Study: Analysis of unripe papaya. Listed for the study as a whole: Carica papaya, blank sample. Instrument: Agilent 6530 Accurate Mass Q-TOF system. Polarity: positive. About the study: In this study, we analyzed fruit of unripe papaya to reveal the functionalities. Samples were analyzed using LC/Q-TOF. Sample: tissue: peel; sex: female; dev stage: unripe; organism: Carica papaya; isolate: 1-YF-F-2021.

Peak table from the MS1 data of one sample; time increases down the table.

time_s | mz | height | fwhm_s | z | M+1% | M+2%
2165 | 274.273 | 1.9e3 | 10 | - | - | -
2166 | 403.232 | 1.5e3 | 33 | - | - | -
2166 | 149.023 | 1.2e3 | 14 | - | - | -
2166 | 144.981 | 1.2e3 | 23 | - | - | -
2166 | 490.393 | 1.2e3 | 6 | - | - | -
2166 | 142.098 | 1.2e3 | 3 | - | - | -
2168 | 642.499 | 1.5e3 | 17 | - | - | -
2170 | 616.464 | 1.5e3 | 13 | - | - | -
2171 | 408.364 | 1.3e3 | 4 | - | - | -
2171 | 327.252 | 2.3e3 | 10 | - | - | -
2171 | 115.086 | 1.5e3 | 10 | - | - | -
2171 | 672.520 | 1.2e3 | 8 | - | - | -
2172 | 424.359 | 1.6e3 | 4 | - | - | -
2172 | 380.334 | 1.4e3 | 42 | - | - | -
2172 | 616.458 | 1.3e3 | 2 | - | - | -
2173 | 468.387 | 1.4e3 | 11 | - | - | -
2173 | 748.034 | 1.6e3 | 7 | - | - | -
2173 | 327.250 | 1.5e3 | 3 | - | - | -
2173 | 228.195 | 1.3e3 | 7 | - | - | -
2174 | 230.246 | 1.3e3 | 5 | - | - | -
2174 | 642.498 | 1.5e3 | 6 | - | - | -
2174 | 408.359 | 1.5e3 | 3 | - | - | -
2175 | 424.356 | 1.3e3 | 1 | - | - | -
2176 | 572.433 | 1.7e3 | 3 | - | - | -
2177 | 228.199 | 1.4e3 | 3 | - | - | -
2177 | 668.614 | 1.8e3 | 1 | - | - | -
2177 | 628.496 | 1.9e3 | 8 | - | - | -
2178 | 228.195 | 1.4e3 | 9 | - | - | -
2178 | 440.354 | 2.1e3 | 3 | - | - | -
2178 | 408.358 | 1.2e3 | 2 | - | - | -
2180 | 424.282 | 1.3e3 | 10 | - | - | -
2181 | 391.287 | 2.2e3 | 7 | - | - | -
2182 | 489.397 | 1.9e3 | 8 | - | - | -
2182 | 616.462 | 1.7e3 | 23 | - | - | -
2183 | 584.472 | 2.8e3 | 7 | 1 | 37 | -
2184 | 336.308 | 1.2e3 | 6 | - | - | -
2184 | 352.305 | 2.2e3 | 49 | - | - | -
2185 | 572.435 | 2.1e3 | 46 | - | - | -
2186 | 391.287 | 1.8e3 | 5 | - | - | -
2186 | 408.359 | 1.6e3 | 6 | - | - | -
